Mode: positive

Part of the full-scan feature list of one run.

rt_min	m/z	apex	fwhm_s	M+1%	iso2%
3.70	107.072	6.1e0	6	-	-
3.70	203.960	5.4e0	3	-	-
3.71	401.161	4.6e1	3	-	-
3.71	743.207	4.2e1	4	-	-
3.71	155.004	2.7e1	4	-	-
3.71	102.095	2.1e1	5	-	-
3.71	744.225	1.9e1	4	-	-
3.71	115.966	1.2e1	4	-	-
3.72	130.970	3.2e1	14	-	-
3.72	102.013	9.7e0	5	-	-
3.72	438.213	6.1e0	3	-	-
3.74	114.974	8.1e0	6	-	-
3.75	102.091	2.4e1	10	-	-
3.75	467.114	7.1e0	3	-	-
3.75	100.012	5.1e0	4	-	-
3.75	145.933	1.0e1	7	-	-
3.79	586.164	2.3e1	3	-	-
3.79	309.025	6.1e0	4	-	-
3.80	586.823	1.6e1	4	-	-
3.80	685.080	1.6e1	4	-	-
3.80	1212.203	1.3e1	3	-	-
3.80	114.077	5.1e0	4	-	-
3.81	682.069	2.5e1	4	-	-
3.82	924.635	1.5e1	5	-	-
3.82	319.042	9.5e0	4	-	-
3.83	680.079	3.0e1	4	-	-
3.83	110.021	8.1e0	5	-	-
3.83	102.017	7.1e0	4	-	-
3.83	561.147	6.1e0	5	-	-
3.85	310.054	1.2e1	4	-	-
3.86	318.035	2.3e1	5	-	-
3.86	115.967	1.0e1	4	-	-
3.86	593.131	8.1e0	6	-	-
3.87	600.108	3.5e1	3	49	-
3.91	524.155	2.8e1	3	-	-
3.92	1277.250	3.7e1	2	-	-
3.92	158.002	1.1e1	5	-	-
3.92	633.139	4.6e1	3	-	-
3.93	649.133	1.5e1	4	-	-
3.93	580.159	1.3e1	3	-	-
3.93	112.966	9.1e0	2	-	-
3.93	696.067	9.1e0	3	-	-
3.95	787.202	3.1e1	3	-	-
3.95	185.991	1.3e1	4	-	-
3.96	640.272	2.5e1	5	-	-
3.96	156.965	6.1e0	6	-	-
3.97	130.967	3.1e1	10	-	-
3.97	159.968	7.1e0	3	-	-
3.97	112.017	1.4e1	6	-	-
3.97	102.017	7.1e0	6	-	-
3.98	158.006	1.5e1	9	-	-
3.99	130.013	9.1e0	3	-	-
4.00	115.967	1.1e1	5	-	-
4.00	227.089	9.1e0	2	-	-
4.01	102.090	2.0e1	7	-	-
4.02	155.004	3.0e1	14	-	-
4.03	209.158	4.7e1	3	-	-
4.03	127.077	1.8e1	3	-	-
4.03	169.983	8.1e0	6	-	-
4.04	246.184	1.0e1	3	-	-
4.05	591.612	4.5e1	3	-	-
4.05	310.536	6.1e0	3	-	-
4.06	660.082	1.7e1	3	-	-
4.06	445.126	1.6e1	3	-	-
4.06	588.155	1.4e1	3	-	-
4.08	727.202	4.1e1	4	-	-
4.08	481.965	1.9e1	4	-	-
4.09	102.094	1.7e1	5	-	-
4.10	610.273	3.9e1	5	-	-
4.11	595.177	2.2e1	4	-	-
4.12	115.963	1.0e1	5	-	-
4.13	159.102	2.5e1	3	-	-
4.14	589.287	1.4e1	3	-	-
4.14	618.060	3.7e1	4	-	-
4.14	592.611	1.8e1	4	-	-
4.14	592.255	1.1e1	4	-	-
4.15	548.149	4.7e1	4	-	-
4.15	619.079	3.7e1	4	-	-
4.16	1182.207	2.2e1	4	-	-
4.16	956.108	1.7e1	3	-	-
4.16	900.620	8.1e0	3	-	-
4.18	665.098	2.3e1	5	-	-
4.18	569.066	1.1e1	4	-	-
4.19	181.052	4.7e1	4	-	-
4.19	100.509	1.0e1	10	-	-
4.20	130.971	3.3e1	3	-	-
4.20	143.968	9.4e0	4	-	-
4.21	757.223	1.2e1	3	-	-
4.21	130.004	6.1e0	4	-	-
4.22	634.223	1.9e1	3	-	-
4.22	139.971	1.1e1	4	-	-
4.22	169.974	5.1e0	5	-	-
4.23	171.995	6.1e0	3	-	-
4.24	112.961	8.1e0	6	-	-
4.25	114.970	1.1e1	7	-	-
4.25	593.149	1.7e1	4	-	-
4.27	449.113	3.2e1	3	-	-
4.27	158.008	2.0e1	6	-	-
4.28	617.153	4.4e1	4	-	-
4.28	117.942	6.1e0	7	-	-
